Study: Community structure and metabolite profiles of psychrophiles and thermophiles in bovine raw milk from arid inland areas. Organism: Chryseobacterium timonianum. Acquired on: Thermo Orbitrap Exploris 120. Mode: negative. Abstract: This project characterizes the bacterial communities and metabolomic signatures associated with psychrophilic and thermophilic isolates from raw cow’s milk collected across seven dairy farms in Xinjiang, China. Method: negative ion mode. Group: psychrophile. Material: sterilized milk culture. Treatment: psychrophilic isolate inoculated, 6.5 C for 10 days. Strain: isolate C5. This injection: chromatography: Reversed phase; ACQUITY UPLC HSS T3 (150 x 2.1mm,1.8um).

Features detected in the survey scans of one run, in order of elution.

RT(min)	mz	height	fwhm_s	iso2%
6.43	841.179	8.9e4	4	-
6.43	674.516	6.5e4	17	-
6.43	930.611	5.7e4	10	-
6.44	427.214	1.4e5	2	-
6.44	874.667	7.9e4	20	-
6.44	377.299	7.8e4	3	-
6.44	449.332	7.4e4	2	-
6.44	297.048	5.0e4	4	-
6.44	371.067	1.3e5	2	-
6.44	531.119	7.0e4	11	-
6.44	594.317	5.7e4	6	-
6.44	347.012	5.6e4	2	-
6.44	779.568	4.8e4	2	-
6.45	509.101	2.4e5	6	-
6.45	526.093	1.6e5	8	-
6.45	709.514	1.1e5	8	-
6.45	799.411	1.1e5	9	-
6.45	599.022	1.0e5	2	-
6.45	649.023	9.6e4	2	-
6.45	349.242	8.6e4	6	-
6.45	672.400	5.4e4	1	-
6.45	701.416	5.3e4	3	-
6.45	125.929	5.3e4	1	-
6.45	520.179	5.0e4	4	-
6.45	412.250	1.9e5	2	-
6.45	655.423	1.4e5	3	-
6.45	294.832	6.8e4	12	-
6.45	214.860	6.5e4	9	-
6.45	539.076	5.5e4	3	-
6.45	303.234	5.5e4	7	-
6.46	565.349	1.3e5	19	-
6.46	493.340	1.0e5	16	-
6.46	649.144	9.5e4	4	-
6.46	905.192	9.3e4	4	-
6.46	383.907	6.0e4	1	-
6.46	563.068	5.4e4	4	-
6.46	159.939	5.4e4	6	-
6.46	325.185	4.8e4	4	-
6.46	463.096	8.7e4	6	-
6.46	747.568	7.7e4	19	-
6.46	767.544	5.8e4	8	-
6.46	752.376	5.5e4	2	-
6.46	659.363	4.6e4	3	-
6.46	307.265	4.4e4	2	-
6.47	829.159	7.8e4	7	-
6.47	151.015	7.4e4	14	-
6.47	244.986	5.8e4	4	-
6.47	731.544	5.2e4	4	-
6.47	379.235	5.1e4	2	-
6.47	366.244	1.0e5	2	-
6.47	893.171	8.8e4	5	-
6.47	861.103	8.5e4	3	-
6.47	588.329	6.1e4	2	-
6.47	727.531	5.5e4	3	-
6.48	487.344	1.2e5	3	-
6.48	528.184	7.2e4	4	-
6.48	575.473	5.4e4	4	-
6.48	100.961	4.7e4	3	-
6.48	701.160	4.2e4	2	-
6.48	458.228	1.2e5	8	-
6.48	355.228	1.1e5	3	-
6.48	527.340	9.0e4	3	-
6.48	669.087	7.3e4	5	-
6.48	779.144	6.4e4	2	-
6.48	596.333	6.0e4	5	-
6.48	347.012	5.2e4	2	-
6.49	891.173	2.4e5	5	-
6.49	625.413	1.5e5	3	-
6.49	713.159	1.2e5	3	-
6.49	262.182	1.1e5	2	-
6.49	806.163	1.0e5	4	-
6.49	100.246	8.5e4	6	-
6.49	630.307	7.5e4	5	-
6.49	889.099	7.4e4	4	-
6.49	846.682	6.5e4	4	-
6.49	278.221	4.8e4	11	-
6.49	567.337	2.0e5	4	-
6.49	974.135	1.6e5	3	-
6.49	803.625	1.2e5	4	-
6.49	515.339	7.9e4	3	-
6.49	413.198	7.2e4	4	-
6.49	969.205	6.9e4	2	-
6.49	493.071	6.8e4	2	-
6.49	713.036	6.4e4	1	-
6.49	688.494	6.4e4	13	-
6.49	611.162	5.4e4	5	-
6.49	239.068	5.4e4	2	-
6.49	138.020	5.2e4	2	-
6.50	653.407	9.9e4	3	-
6.50	485.329	6.3e4	2	-
6.50	280.237	6.2e4	3	-
6.50	773.536	7.6e4	19	-
6.50	647.159	6.2e4	4	-
6.50	843.156	5.5e4	2	-
6.50	554.339	5.4e4	4	-
6.51	870.175	1.2e5	4	-
6.51	773.407	5.7e4	4	-
6.51	425.216	5.5e4	5	-
6.51	775.363	5.5e4	5	-
6.51	874.211	5.4e4	5	-
